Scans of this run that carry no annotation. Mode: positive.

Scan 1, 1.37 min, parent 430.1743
(102.055,174) (110.072,236) (118.088,174) (120.076,323) (130.064,184) (131.056,236) (132.082,495) (149.062,147) (159.078,205) (187.074,149) (189.089,333) (216.105,259) (231.082,168) (234.115,1000) (235.120,147) (244.093,197) (262.113,248) (263.103,228) (280.120,818) (281.127,280) (318.104,159) (366.151,141)

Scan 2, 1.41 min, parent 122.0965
(77.036,542) (79.053,776) (80.057,42) (91.052,50) (95.048,78) (96.995,58) (103.055,659) (104.059,64) (105.045,151) (105.069,1000) (106.072,136)

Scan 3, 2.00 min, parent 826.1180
(146.057,51) (188.071,357) (205.099,128) (540.004,44) (622.030,1000) (623.031,115)

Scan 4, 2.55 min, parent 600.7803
(86.059,67) (120.081,177) (171.077,247) (173.093,1000) (174.095,51) (177.103,92) (188.103,124) (256.164,129) (284.162,51) (286.140,203) (318.147,62) (341.181,51) (355.160,65) (371.158,81) (412.185,59) (460.253,85) (461.256,58) (488.246,122) (513.225,59) (541.225,224) (542.231,79) (598.359,56)

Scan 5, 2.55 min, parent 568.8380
(86.062,55) (86.095,85) (129.103,64) (133.061,55) (155.081,66) (171.073,69) (187.107,56) (189.087,104) (213.086,125) (215.142,64) (226.118,129) (229.155,252) (230.114,1000) (230.160,70) (231.116,83) (286.177,64) (339.202,52) (383.229,72) (399.223,364) (468.248,162) (553.338,56) (566.323,47)

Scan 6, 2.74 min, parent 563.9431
(84.043,203) (136.075,191) (146.058,162) (155.080,172) (156.078,145) (159.090,200) (183.148,935) (187.105,181) (188.073,1000) (205.098,659) (211.141,193) (229.160,198) (244.100,208) (252.038,164) (263.137,215) (268.172,256) (274.109,184) (311.182,244) (401.169,237) (438.226,147) (450.208,164) (542.230,150)

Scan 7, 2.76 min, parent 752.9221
(86.097,473) (215.139,1000) (227.103,311) (230.117,308) (234.169,213) (315.089,296) (344.180,240) (415.227,254) (425.258,228) (441.198,266) (453.246,389) (509.195,225) (519.299,204) (527.282,302) (546.805,204) (586.312,237) (635.353,653) (636.352,485) (637.294,210) (638.344,772) (653.368,886) (711.943,213)

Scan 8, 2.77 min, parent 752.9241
(120.085,243) (171.069,199) (215.140,917) (227.105,755) (268.166,199) (316.188,289) (328.179,201) (340.158,490) (344.182,1000) (391.230,235) (393.172,231) (415.235,248) (453.245,670) (522.255,262) (588.306,667) (636.352,464) (638.354,646) (653.359,743) (654.367,226) (659.329,204) (705.726,209) (729.946,206)

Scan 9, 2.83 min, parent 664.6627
(86.095,1000) (120.082,163) (173.128,157) (197.097,150) (198.140,147) (217.087,178) (218.145,226) (223.160,163) (319.129,144) (325.183,192) (329.150,160) (345.178,144) (394.184,165) (397.196,157) (471.195,152) (481.743,152) (529.282,197) (559.294,207) (586.935,160) (594.209,152) (622.037,199) (662.336,307)

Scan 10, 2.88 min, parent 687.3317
(86.096,227) (129.101,158) (183.152,126) (199.116,135) (212.100,206) (213.089,129) (229.156,1000) (230.116,159) (230.155,235) (288.118,118) (298.184,123) (340.104,147) (377.227,162) (440.250,427) (534.212,148) (633.164,162) (633.206,121) (649.145,168) (655.176,127) (667.150,514) (668.169,135) (685.149,189)

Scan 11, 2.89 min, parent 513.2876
(86.096,126) (120.082,123) (171.148,287) (195.114,75) (197.128,64) (199.142,166) (208.107,60) (217.131,126) (227.102,59) (229.161,53) (245.113,1000) (246.115,55) (342.184,300) (343.190,66) (355.160,53) (358.211,109) (359.213,66) (427.270,136) (455.266,335) (456.269,64) (472.286,155) (486.266,69)

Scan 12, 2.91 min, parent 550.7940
(86.094,109) (133.060,173) (136.075,157) (155.081,84) (173.132,83) (183.150,278) (213.085,581) (214.096,86) (217.133,151) (230.114,1000) (231.121,180) (235.147,316) (245.132,219) (263.142,146) (269.156,148) (337.226,204) (365.221,357) (435.185,83) (440.255,158) (451.262,86) (461.148,96) (496.245,84)

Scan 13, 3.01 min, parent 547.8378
(86.095,1000) (216.163,178) (228.124,191) (229.115,335) (240.152,166) (242.196,185) (245.129,240) (254.158,261) (272.179,255) (325.218,206) (327.703,222) (362.214,259) (362.719,225) (363.213,178) (375.056,206) (376.217,686) (376.723,400) (383.259,182) (398.682,169) (418.760,237) (421.210,172) (489.298,252)

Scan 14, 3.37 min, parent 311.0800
(80.050,43) (92.048,78) (108.045,277) (119.063,45) (124.049,79) (155.068,49) (156.013,576) (156.077,1000) (157.074,67) (173.059,69) (194.097,60) (211.925,41) (218.026,57) (230.079,51) (245.107,182) (295.109,64) (311.083,521)

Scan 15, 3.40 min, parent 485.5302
(156.074,212) (214.082,99) (257.140,198) (276.843,113) (288.113,115) (292.929,117) (301.084,110) (307.111,106) (311.088,349) (312.074,196) (318.892,149) (341.289,104) (349.021,279) (351.016,117) (362.971,135) (367.043,297) (385.051,1000) (413.899,133) (429.023,108) (444.129,108) (459.125,106) (468.312,137)

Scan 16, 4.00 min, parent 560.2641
(86.099,27) (201.127,23) (222.973,22) (241.121,27) (277.190,21) (319.260,18) (335.134,25) (337.252,29) (365.054,18) (389.041,20) (391.762,18) (407.161,18) (457.515,18) (463.233,19) (474.171,18) (522.222,18) (525.219,25) (549.441,26) (554.242,75) (557.247,50) (558.328,28) (560.264,1000)

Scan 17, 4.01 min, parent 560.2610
(114.056,47) (135.081,40) (137.040,38) (166.084,39) (186.965,34) (243.137,39) (308.034,38) (372.088,50) (374.045,39) (392.853,34) (399.975,44) (423.161,45) (479.221,41) (481.012,47) (482.900,46) (483.263,40) (495.120,36) (508.230,68) (517.200,38) (525.244,52) (542.256,59) (560.262,1000)

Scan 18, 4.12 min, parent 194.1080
(77.043,146) (81.031,84) (84.956,86) (95.048,84) (102.971,74) (105.044,82) (106.867,82) (107.049,545) (109.058,70) (110.972,93) (118.922,137) (133.068,169) (135.043,1000) (136.927,89) (137.027,74) (147.011,124) (150.091,86) (150.939,80) (151.113,70) (160.961,89) (184.009,70) (188.926,108)

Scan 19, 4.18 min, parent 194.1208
(91.041,129) (95.047,175) (98.975,89) (100.955,102) (105.068,95) (107.047,486) (108.053,80) (118.920,186) (123.962,78) (125.984,71) (133.100,95) (135.044,1000) (140.949,84) (152.960,98) (154.940,69) (168.928,160) (171.012,113) (174.053,78) (179.914,82) (180.908,89) (188.006,89) (192.129,80)

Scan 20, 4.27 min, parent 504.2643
(86.008,26) (86.096,23) (112.088,19) (146.113,23) (171.112,20) (173.894,19) (230.885,26) (233.191,19) (238.962,19) (253.309,27) (297.182,20) (319.249,19) (394.932,38) (458.260,27) (469.253,38) (472.525,20) (477.363,20) (483.033,27) (486.256,88) (487.263,54) (502.301,37) (504.263,1000)

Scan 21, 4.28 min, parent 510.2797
(142.954,99) (187.017,88) (209.031,78) (227.940,69) (281.025,65) (293.224,70) (339.260,94) (340.877,83) (362.792,70) (363.925,69) (371.796,70) (414.805,107) (417.237,90) (423.468,135) (439.953,81) (453.032,81) (456.251,105) (466.255,88) (473.264,70) (474.260,92) (508.304,69) (510.281,1000)

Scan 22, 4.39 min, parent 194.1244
(90.897,45) (91.055,90) (98.062,102) (103.003,90) (107.050,716) (118.921,76) (135.044,1000) (137.048,94) (150.104,82) (151.059,78) (154.940,75) (170.911,55) (172.952,129) (176.107,75) (178.934,100) (179.074,82)

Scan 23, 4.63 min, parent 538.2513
(80.946,90) (84.959,71) (98.986,86) (172.093,86) (184.082,94) (223.142,81) (268.812,100) (287.021,98) (327.172,71) (402.983,96) (419.003,73) (424.144,75) (425.084,102) (439.223,98) (446.912,124) (461.679,71) (475.110,81) (496.959,126) (512.123,92) (520.246,153) (521.242,112) (538.251,1000)

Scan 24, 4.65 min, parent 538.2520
(133.973,87) (152.893,85) (155.127,94) (184.071,79) (204.954,94) (211.100,90) (236.836,81) (236.963,164) (263.083,105) (266.939,109) (270.816,96) (349.030,124) (368.940,109) (427.835,83) (429.025,105) (429.815,98) (459.130,100) (480.281,87) (505.417,94) (520.240,90) (521.227,87) (538.253,1000)

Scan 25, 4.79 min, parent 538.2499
(97.062,44) (104.110,44) (133.061,53) (133.098,51) (152.952,44) (153.943,60) (184.073,72) (246.904,46) (251.019,47) (264.856,44) (308.126,45) (372.855,59) (374.781,42) (383.166,53) (385.305,42) (447.191,61) (495.756,66) (502.233,144) (503.260,49) (520.253,362) (520.537,44) (538.251,1000)

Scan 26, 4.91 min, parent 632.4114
(337.256,51) (355.264,1000) (356.265,250) (357.270,43) (373.276,212) (374.278,57) (431.278,72) (447.242,156) (448.246,68) (465.253,247) (466.255,65) (483.265,54)

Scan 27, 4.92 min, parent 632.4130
(337.252,44) (355.264,1000) (356.267,230) (357.263,46) (373.274,195) (374.280,99) (431.277,122) (447.242,154) (448.249,64) (465.251,210) (466.255,73) (483.266,60)

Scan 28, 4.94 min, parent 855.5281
(203.101,41) (355.260,215) (383.811,43) (404.147,41) (431.265,42) (447.246,381) (448.245,118) (449.258,45) (454.267,73) (459.324,42) (465.252,481) (466.255,224) (483.259,164) (484.264,101) (485.256,62) (550.319,47) (603.382,59) (651.386,43) (652.897,45) (698.361,47) (749.808,44) (855.529,1000)

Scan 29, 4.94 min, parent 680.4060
(338.264,53) (355.263,1000) (355.424,51) (356.269,351) (357.265,53) (373.272,336) (374.273,132) (410.254,70) (419.260,90) (437.776,50) (445.721,49) (447.246,215) (465.255,133) (466.275,50) (483.254,84) (545.212,94) (614.408,84) (623.398,45) (632.905,52) (651.379,91) (651.886,79) (669.382,52)

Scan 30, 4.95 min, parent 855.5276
(138.045,56) (217.148,52) (227.096,40) (337.190,41) (355.262,100) (428.292,47) (429.234,53) (431.282,86) (447.246,368) (448.247,239) (449.243,60) (465.253,574) (466.201,48) (466.253,156) (483.259,361) (501.295,40) (524.176,41) (643.974,45) (651.897,84) (688.843,39) (783.293,43) (855.525,1000)

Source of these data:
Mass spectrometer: maXis
Method: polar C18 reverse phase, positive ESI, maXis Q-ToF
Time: 72 h anaerobic incubation
Run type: medium control
Extract: methanol
Title: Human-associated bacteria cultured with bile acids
